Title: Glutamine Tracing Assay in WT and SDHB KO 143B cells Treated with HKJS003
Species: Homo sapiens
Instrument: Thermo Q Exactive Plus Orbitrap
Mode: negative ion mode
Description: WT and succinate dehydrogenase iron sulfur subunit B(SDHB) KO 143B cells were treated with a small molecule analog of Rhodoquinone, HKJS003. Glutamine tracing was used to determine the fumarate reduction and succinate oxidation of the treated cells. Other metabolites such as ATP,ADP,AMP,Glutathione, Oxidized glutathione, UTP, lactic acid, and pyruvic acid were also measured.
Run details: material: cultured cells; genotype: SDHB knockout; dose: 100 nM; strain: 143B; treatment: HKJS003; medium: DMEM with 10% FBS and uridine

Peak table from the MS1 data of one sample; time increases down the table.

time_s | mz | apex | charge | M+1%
400 | 138.019 | 8.2e4 | - | -
400 | 94.040 | 6.7e4 | - | -
400 | 214.109 | 5.4e4 | - | -
401 | 198.954 | 6.5e4 | - | -
401 | 118.050 | 6.5e4 | - | -
401 | 141.066 | 5.5e4 | - | -
401 | 308.013 | 9.7e4 | - | -
402 | 115.075 | 4.4e5 | - | -
402 | 174.066 | 1.9e5 | - | -
402 | 217.073 | 9.6e4 | - | -
402 | 100.003 | 9.2e4 | - | -
402 | 174.954 | 8.7e4 | - | -
402 | 253.084 | 8.6e4 | - | -
402 | 197.058 | 7.4e4 | - | -
402 | 95.060 | 7.0e4 | - | -
402 | 258.015 | 6.8e4 | - | -
402 | 279.099 | 6.5e4 | - | -
402 | 222.078 | 6.4e4 | - | -
402 | 258.921 | 6.2e4 | - | -
402 | 121.059 | 6.1e4 | - | -
402 | 172.142 | 5.7e4 | - | -
404 | 158.046 | 2.3e5 | - | -
404 | 108.038 | 1.9e5 | - | -
404 | 196.062 | 1.8e5 | - | -
404 | 237.089 | 1.7e5 | 1 | 9
404 | 159.030 | 1.5e5 | - | -
404 | 200.057 | 1.4e5 | - | -
404 | 158.035 | 1.3e5 | - | -
404 | 218.022 | 1.3e5 | - | -
404 | 115.014 | 1.3e5 | - | -
404 | 170.046 | 1.1e5 | - | -
404 | 176.057 | 1.0e5 | - | -
404 | 193.073 | 9.4e4 | - | -
404 | 177.041 | 9.2e4 | - | -
404 | 182.046 | 8.9e4 | - | -
404 | 219.088 | 7.2e4 | - | -
404 | 164.065 | 6.5e4 | - | -
404 | 144.019 | 6.0e4 | - | -
404 | 119.035 | 6.0e4 | - | -
404 | 199.098 | 5.8e4 | - | -
404 | 127.075 | 5.8e4 | - | -
405 | 206.066 | 4.4e5 | - | -
405 | 180.056 | 1.7e5 | - | -
405 | 219.098 | 5.9e4 | - | -
407 | 115.052 | 1.8e5 | - | -
407 | 123.044 | 1.0e5 | - | -
407 | 406.903 | 9.8e4 | - | -
407 | 214.019 | 8.7e4 | - | -
407 | 162.040 | 7.6e4 | - | -
407 | 396.146 | 6.2e4 | 1 | 19
407 | 255.110 | 6.1e4 | - | -
408 | 355.034 | 2.5e5 | - | -
408 | 105.018 | 1.0e5 | - | -
408 | 103.998 | 9.3e4 | - | -
408 | 213.027 | 8.2e4 | - | -
408 | 207.012 | 7.7e4 | - | -
408 | 165.019 | 7.2e4 | - | -
408 | 179.988 | 6.7e4 | - | -
408 | 362.018 | 6.3e4 | - | -
408 | 206.163 | 5.6e4 | - | -
410 | 136.050 | 4.6e5 | - | -
410 | 391.155 | 4.3e5 | 1 | 22
410 | 168.077 | 3.4e5 | - | -
410 | 170.996 | 2.5e5 | - | -
410 | 187.108 | 2.2e5 | - | -
410 | 150.055 | 1.4e5 | - | -
410 | 266.048 | 1.3e5 | - | -
410 | 594.211 | 1.2e5 | 1 | 32
410 | 238.025 | 1.0e5 | - | -
410 | 406.108 | 9.7e4 | - | -
410 | 300.026 | 8.7e4 | - | -
410 | 789.236 | 8.6e4 | - | -
410 | 514.225 | 8.0e4 | 1 | 31
410 | 196.028 | 7.5e4 | - | -
410 | 432.009 | 7.1e4 | - | -
410 | 199.133 | 7.0e4 | - | -
410 | 189.115 | 6.4e4 | - | -
410 | 111.044 | 5.4e4 | - | -
410 | 232.925 | 1.6e5 | - | -
411 | 163.039 | 3.6e5 | - | -
411 | 361.141 | 2.5e5 | - | -
411 | 119.049 | 2.4e5 | - | -
411 | 181.063 | 1.7e5 | - | -
411 | 564.184 | 1.3e5 | - | -
411 | 528.241 | 6.4e4 | - | -
411 | 356.028 | 1.1e5 | - | -
412 | 405.105 | 4.8e5 | - | -
412 | 385.129 | 1.4e5 | 1 | 12
412 | 222.044 | 1.3e5 | - | -
412 | 602.154 | 1.2e5 | - | -
412 | 336.899 | 1.1e5 | - | -
412 | 332.135 | 9.3e4 | - | -
412 | 135.011 | 9.3e4 | - | -
412 | 208.934 | 8.7e4 | - | -
412 | 175.072 | 8.2e4 | - | -
412 | 333.013 | 8.0e4 | - | -
412 | 248.054 | 8.0e4 | - | -
412 | 220.046 | 7.0e4 | - | -
412 | 599.133 | 5.9e4 | 1 | 49
412 | 225.055 | 5.8e4 | - | -
412 | 401.094 | 5.7e4 | - | -
413 | 565.187 | 5.9e4 | 1 | 37
414 | 151.060 | 4.7e5 | - | -
414 | 91.021 | 2.5e5 | - | -
414 | 421.079 | 1.4e5 | 1 | 32
414 | 283.069 | 1.2e5 | - | -
414 | 134.060 | 1.1e5 | - | -
414 | 141.091 | 8.1e4 | - | -
414 | 107.049 | 7.8e4 | - | -
414 | 164.115 | 7.8e4 | - | -
414 | 155.107 | 6.4e4 | - | -
415 | 180.058 | 1.8e5 | - | -
415 | 259.130 | 9.4e4 | - | -
415 | 608.162 | 9.0e4 | 1 | 31
415 | 169.086 | 6.3e4 | - | -
415 | 223.109 | 5.7e4 | - | -
417 | 131.070 | 6.7e4 | - | -
418 | 427.086 | 1.2e5 | 1 | 17
418 | 113.060 | 5.6e4 | - | -
420 | 242.041 | 2.9e5 | 1 | 13
420 | 119.043 | 6.2e4 | - | -
420 | 149.082 | 5.5e4 | - | -
421 | 137.986 | 1.2e5 | - | -
421 | 172.070 | 7.6e4 | - | -
421 | 115.029 | 6.6e4 | - | -
421 | 260.039 | 6.5e4 | - | -
421 | 92.032 | 6.3e4 | - | -
421 | 308.013 | 1.2e5 | 1 | 13
423 | 146.071 | 3.2e5 | - | -
423 | 117.020 | 1.7e5 | - | -
423 | 119.060 | 1.6e5 | - | -
423 | 164.082 | 1.6e5 | - | -
423 | 160.062 | 1.5e5 | - | -
423 | 165.077 | 1.5e5 | - | -
423 | 176.057 | 9.7e4 | - | -
423 | 185.046 | 9.1e4 | - | -
423 | 217.073 | 8.5e4 | - | -
423 | 219.088 | 6.9e4 | - | -
423 | 187.073 | 6.6e4 | - | -
423 | 106.036 | 6.6e4 | - | -
423 | 197.082 | 6.5e4 | - | -
423 | 72.008 | 6.2e4 | - | -
423 | 190.062 | 6.1e4 | - | -
423 | 146.046 | 6.0e4 | - | -
423 | 227.093 | 6.0e4 | - | -
423 | 147.055 | 5.9e4 | - | -
423 | 155.045 | 5.9e4 | - | -
423 | 226.084 | 5.8e4 | - | -
423 | 207.088 | 5.5e4 | - | -
423 | 360.130 | 1.4e5 | 1 | 13
424 | 126.055 | 8.7e4 | - | -
424 | 109.003 | 8.5e4 | - | -
424 | 149.054 | 7.9e4 | - | -
424 | 220.007 | 7.5e4 | - | -
424 | 139.975 | 7.2e4 | - | -
424 | 122.071 | 7.1e4 | - | -
424 | 201.089 | 7.1e4 | - | -
424 | 160.070 | 6.3e4 | - | -
424 | 174.954 | 6.2e4 | - | -
424 | 93.045 | 6.0e4 | - | -
424 | 84.027 | 5.8e4 | - | -
425 | 162.959 | 1.5e5 | - | -
425 | 74.992 | 1.2e5 | - | -
425 | 122.966 | 7.0e4 | - | -
427 | 228.932 | 7.5e4 | - | -
427 | 194.939 | 7.4e4 | - | -
427 | 180.957 | 6.0e4 | - | -
427 | 242.052 | 3.7e5 | - | -
428 | 143.107 | 5.1e5 | - | -
428 | 127.075 | 7.3e4 | - | -
428 | 94.992 | 6.4e4 | - | -
429 | 491.233 | 5.8e4 | 1 | 25
430 | 135.044 | 4.5e5 | - | -
430 | 121.028 | 4.4e5 | - | -
430 | 85.028 | 2.5e5 | - | -
430 | 83.013 | 6.8e4 | - | -
430 | 205.083 | 6.5e4 | - | -
431 | 113.023 | 4.1e5 | - | -
431 | 117.020 | 2.1e5 | - | -
431 | 153.016 | 1.6e5 | - | -
431 | 164.065 | 7.6e4 | - | -
431 | 342.120 | 6.7e4 | - | -
431 | 126.019 | 6.6e4 | - | -
431 | 90.932 | 6.2e4 | - | -
431 | 87.039 | 5.6e4 | - | -
431 | 77.968 | 5.5e4 | - | -
431 | 149.082 | 5.5e4 | - | -
433 | 71.013 | 3.5e5 | - | -
433 | 97.028 | 7.3e4 | - | -
433 | 99.044 | 5.6e4 | - | -
434 | 144.056 | 3.6e5 | - | -
434 | 228.089 | 2.0e5 | 1 | 6
434 | 120.019 | 1.8e5 | - | -
434 | 89.013 | 1.4e5 | - | -
434 | 213.078 | 1.2e5 | - | -
434 | 223.074 | 1.0e5 | - | -
434 | 182.046 | 1.0e5 | - | -
434 | 172.051 | 9.8e4 | - | -
434 | 203.057 | 9.0e4 | - | -
434 | 257.819 | 8.7e4 | - | -
